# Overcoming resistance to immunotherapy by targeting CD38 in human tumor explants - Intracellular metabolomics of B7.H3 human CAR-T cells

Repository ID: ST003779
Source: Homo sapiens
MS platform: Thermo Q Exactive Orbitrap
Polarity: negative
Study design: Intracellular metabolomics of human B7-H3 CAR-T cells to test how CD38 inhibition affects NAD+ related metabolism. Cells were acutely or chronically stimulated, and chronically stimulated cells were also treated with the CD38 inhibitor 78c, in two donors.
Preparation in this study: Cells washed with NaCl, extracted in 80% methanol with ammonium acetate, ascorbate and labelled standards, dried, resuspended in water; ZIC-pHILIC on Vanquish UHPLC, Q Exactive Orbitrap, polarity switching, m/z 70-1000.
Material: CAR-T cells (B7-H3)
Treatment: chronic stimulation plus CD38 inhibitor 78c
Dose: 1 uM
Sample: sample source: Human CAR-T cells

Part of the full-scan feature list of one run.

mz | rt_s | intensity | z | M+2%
385.024 | 502 | 3.2e5 | - | -
245.042 | 503 | 9.4e5 | - | -
371.028 | 503 | 5.5e5 | - | -
268.017 | 503 | 5.2e5 | - | -
304.048 | 503 | 4.1e5 | - | -
331.087 | 503 | 2.3e5 | - | -
101.004 | 503 | 1.4e5 | - | -
157.011 | 505 | 9.2e5 | - | -
343.033 | 505 | 6.2e5 | - | -
357.030 | 505 | 4.1e5 | - | -
507.057 | 505 | 3.8e5 | - | -
418.995 | 505 | 3.8e5 | - | -
337.018 | 505 | 2.9e5 | - | -
292.056 | 505 | 1.9e5 | - | -
535.051 | 506 | 4.3e5 | - | -
365.012 | 506 | 3.9e5 | - | -
451.069 | 506 | 3.8e5 | - | -
291.071 | 506 | 3.5e5 | - | -
247.026 | 507 | 5.1e5 | - | -
91.022 | 507 | 4.4e5 | - | -
479.063 | 507 | 4.0e5 | - | -
325.058 | 507 | 3.8e5 | - | -
80.917 | 507 | 3.6e5 | - | -
163.080 | 507 | 3.1e5 | - | -
194.996 | 507 | 2.8e5 | - | -
76.763 | 507 | 2.6e5 | - | -
271.066 | 508 | 1.2e6 | - | -
293.048 | 508 | 1.1e6 | - | -
161.026 | 508 | 7.7e5 | - | -
220.983 | 508 | 6.8e5 | - | -
334.991 | 508 | 5.5e5 | - | -
383.026 | 508 | 5.1e5 | - | -
326.062 | 508 | 4.5e5 | - | -
322.046 | 508 | 4.3e5 | - | -
301.077 | 508 | 4.0e5 | - | -
135.038 | 508 | 3.1e5 | - | -
101.004 | 508 | 2.5e5 | - | -
74.962 | 508 | 2.1e5 | - | -
199.804 | 509 | 1.2e6 | - | -
192.988 | 509 | 1.1e6 | - | -
254.077 | 509 | 7.0e5 | - | -
136.891 | 509 | 5.7e5 | - | -
136.863 | 509 | 4.6e5 | - | -
194.985 | 509 | 3.2e5 | - | -
222.980 | 509 | 3.1e5 | - | -
262.061 | 510 | 1.2e6 | - | -
162.839 | 510 | 1.1e6 | - | -
238.007 | 510 | 9.7e5 | - | -
212.056 | 510 | 9.5e5 | - | -
103.999 | 510 | 3.0e5 | - | -
382.030 | 510 | 2.8e5 | - | -
96.985 | 510 | 1.8e5 | - | -
386.089 | 512 | 1.2e6 | - | -
363.073 | 512 | 7.3e5 | - | -
247.062 | 512 | 3.9e5 | - | -
73.029 | 512 | 3.3e5 | - | -
477.068 | 512 | 2.9e5 | - | -
229.035 | 512 | 2.9e5 | - | -
164.836 | 512 | 2.4e5 | - | -
414.084 | 513 | 9.7e5 | - | -
345.026 | 513 | 9.3e5 | - | -
362.986 | 513 | 9.3e5 | - | -
391.069 | 513 | 9.2e5 | - | -
353.053 | 513 | 8.6e5 | - | -
189.021 | 513 | 8.2e5 | - | -
411.021 | 513 | 6.0e5 | - | -
315.056 | 513 | 4.5e5 | - | -
112.987 | 513 | 3.7e5 | - | -
216.051 | 513 | 3.5e5 | - | -
304.035 | 513 | 3.4e5 | - | -
298.020 | 513 | 2.6e5 | - | -
343.051 | 514 | 1.1e6 | - | -
344.975 | 514 | 9.8e5 | - | -
316.980 | 514 | 7.1e5 | - | -
218.030 | 514 | 4.4e5 | - | -
245.029 | 514 | 3.7e5 | - | -
230.066 | 514 | 3.4e5 | - | -
113.024 | 514 | 2.1e5 | - | -
158.993 | 515 | 7.0e5 | - | -
350.041 | 515 | 6.4e5 | - | -
319.047 | 515 | 4.7e5 | - | -
381.047 | 515 | 4.5e5 | - | -
224.940 | 515 | 3.5e5 | - | -
318.063 | 516 | 8.1e5 | - | -
288.040 | 516 | 7.4e5 | - | -
333.027 | 516 | 7.3e5 | - | -
364.069 | 516 | 5.7e5 | - | -
200.019 | 516 | 5.5e5 | - | -
336.057 | 517 | 1.2e6 | - | -
266.001 | 517 | 9.0e5 | - | -
333.062 | 517 | 8.6e5 | - | -
214.012 | 517 | 7.6e5 | - | -
344.042 | 517 | 7.2e5 | - | -
316.035 | 517 | 6.8e5 | - | -
112.988 | 517 | 6.4e5 | - | -
178.975 | 517 | 6.2e5 | - | -
354.067 | 517 | 5.5e5 | - | -
262.056 | 517 | 5.4e5 | - | -
91.740 | 517 | 2.6e5 | - | -
362.041 | 518 | 1.2e6 | - | -
326.965 | 518 | 8.8e5 | - | -
279.071 | 518 | 8.6e5 | - | -
83.014 | 518 | 5.0e5 | - | -
201.965 | 518 | 4.7e5 | - | -
200.104 | 518 | 4.4e5 | - | -
378.048 | 518 | 4.4e5 | - | -
156.030 | 518 | 4.4e5 | - | -
323.078 | 518 | 4.1e5 | - | -
382.062 | 518 | 3.5e5 | - | -
210.842 | 518 | 3.1e5 | - | -
100.012 | 518 | 2.6e5 | - | -
261.072 | 520 | 8.6e5 | - | -
389.064 | 520 | 7.4e5 | - | -
198.021 | 520 | 6.0e5 | - | -
130.957 | 520 | 5.5e5 | - | -
371.046 | 520 | 4.3e5 | - | -
227.067 | 520 | 4.3e5 | - | -
346.058 | 520 | 4.0e5 | - | -
248.077 | 520 | 3.5e5 | - | -
268.800 | 521 | 9.8e5 | - | -
220.054 | 521 | 7.6e5 | - | -
190.026 | 521 | 6.6e5 | - | -
89.043 | 521 | 3.9e5 | - | -
216.009 | 521 | 3.4e5 | - | -
322.077 | 521 | 2.7e5 | - | -
236.077 | 521 | 2.4e5 | - | -
389.052 | 522 | 1.3e6 | - | -
145.032 | 522 | 1.3e6 | - | -
112.999 | 522 | 5.4e5 | - | -
317.062 | 522 | 4.9e5 | - | -
72.993 | 522 | 4.4e5 | - | -
110.899 | 522 | 3.4e5 | - | -
128.892 | 523 | 6.3e5 | - | -
364.041 | 523 | 6.1e5 | - | -
86.025 | 523 | 5.6e5 | - | -
162.040 | 523 | 5.1e5 | - | -
164.056 | 523 | 4.7e5 | - | -
191.032 | 523 | 3.6e5 | - | -
117.008 | 523 | 2.4e5 | - | -
100.040 | 524 | 1.0e6 | - | -
371.986 | 524 | 9.3e5 | - | -
197.957 | 524 | 9.0e5 | - | -
216.031 | 524 | 8.7e5 | - | -
217.082 | 524 | 7.6e5 | - | -
72.943 | 524 | 7.4e5 | - | -
249.991 | 524 | 7.3e5 | - | -
270.797 | 524 | 6.5e5 | - | -
283.958 | 524 | 6.2e5 | - | -
88.988 | 524 | 5.9e5 | - | -
152.883 | 524 | 5.8e5 | - | -
285.955 | 524 | 5.7e5 | - | -
172.025 | 524 | 5.3e5 | - | -
234.061 | 524 | 5.2e5 | - | -
293.996 | 524 | 5.1e5 | - | -
234.930 | 524 | 4.9e5 | - | -
116.035 | 524 | 4.3e5 | - | -
83.025 | 524 | 3.9e5 | - | -
248.053 | 524 | 3.8e5 | - | -
74.025 | 524 | 3.5e5 | - | -
144.870 | 524 | 3.4e5 | - | -
268.900 | 524 | 3.2e5 | - | -
249.061 | 524 | 3.2e5 | - | -
250.007 | 524 | 3.0e5 | - | -
102.019 | 524 | 2.9e5 | - | -
253.941 | 524 | 2.9e5 | - | -
297.037 | 524 | 2.6e5 | - | -
372.970 | 525 | 1.1e6 | - | -
288.908 | 525 | 1.1e6 | - | -
293.012 | 525 | 1.1e6 | - | -
84.009 | 525 | 9.5e5 | - | -
273.072 | 525 | 8.6e5 | - | -
228.009 | 525 | 7.2e5 | - | -
201.046 | 525 | 6.6e5 | - | -
130.889 | 525 | 5.4e5 | - | -
254.938 | 525 | 5.3e5 | - | -
378.084 | 525 | 5.0e5 | - | -
108.902 | 525 | 4.6e5 | - | -
199.953 | 525 | 3.8e5 | - | -
311.911 | 525 | 3.6e5 | - | -
251.945 | 525 | 3.4e5 | - | -
183.006 | 525 | 3.3e5 | - | -
246.062 | 525 | 3.1e5 | - | -
416.978 | 525 | 2.4e5 | - | -
207.051 | 525 | 1.7e5 | - | -
232.924 | 527 | 1.2e6 | - | -
283.029 | 527 | 1.1e6 | - | -
159.029 | 527 | 9.7e5 | - | -
276.931 | 527 | 9.6e5 | - | -
237.061 | 527 | 9.2e5 | - | -
209.934 | 527 | 8.9e5 | - | -
308.098 | 527 | 8.6e5 | - | -
390.035 | 527 | 8.6e5 | - | -
247.045 | 527 | 8.4e5 | - | -
206.030 | 527 | 8.1e5 | - | -
161.842 | 527 | 8.1e5 | - | -
329.922 | 527 | 7.3e5 | - | -
244.022 | 527 | 6.6e5 | - | -
264.982 | 527 | 6.6e5 | - | -
267.045 | 527 | 6.0e5 | - | -
112.988 | 527 | 5.7e5 | - | -
